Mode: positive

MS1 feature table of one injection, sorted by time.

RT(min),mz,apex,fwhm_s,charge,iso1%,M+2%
0.07,210.933,4.1e0,4,-,-,-
0.08,102.010,6.1e0,4,-,-,-
0.08,111.030,4.1e0,3,-,-,-
0.08,105.958,4.1e0,4,-,-,-
0.09,163.095,4.1e0,3,-,-,-
0.11,102.089,4.1e0,6,-,-,-
0.12,187.965,6.1e0,4,-,-,-
0.12,140.962,4.1e0,6,-,-,-
0.14,113.968,4.3e1,3,-,-,-
0.17,139.965,1.2e1,5,-,-,-
0.17,263.862,8.1e0,4,-,-,-
0.17,149.952,6.1e0,7,-,-,-
0.18,142.966,2.0e1,3,-,-,-
0.19,143.959,2.7e1,11,-,-,-
0.19,114.967,1.4e1,4,-,-,-
0.19,159.966,1.3e1,6,-,-,-
0.19,391.295,3.0e0,4,-,-,-
0.20,303.888,7.1e0,5,-,-,-
0.21,186.957,3.9e1,11,-,-,-
0.21,115.972,5.1e0,7,-,-,-
0.24,100.510,4.1e0,4,-,-,-
0.25,101.964,8.1e0,3,-,-,-
0.25,236.944,5.1e0,4,-,-,-
0.26,262.860,6.1e0,6,-,-,-
0.27,113.967,4.5e1,8,-,-,-
0.27,453.809,5.1e0,5,-,-,-
0.29,263.864,7.1e0,4,-,-,-
0.30,149.957,5.1e0,3,-,-,-
0.30,135.949,1.0e1,7,-,-,-
0.30,102.014,9.1e0,4,-,-,-
0.31,145.934,2.8e1,4,-,-,-
0.31,118.948,7.6e0,4,-,-,-
0.32,111.028,5.1e0,5,-,-,-
0.32,111.964,5.1e0,5,-,-,-
0.34,258.891,1.3e1,6,-,-,-
0.34,115.969,5.1e0,3,-,-,-
0.35,195.916,1.0e1,4,-,-,-
0.35,126.956,5.1e0,4,-,-,-
0.36,139.994,4.2e0,4,-,-,-
0.37,107.952,1.0e1,7,-,-,-
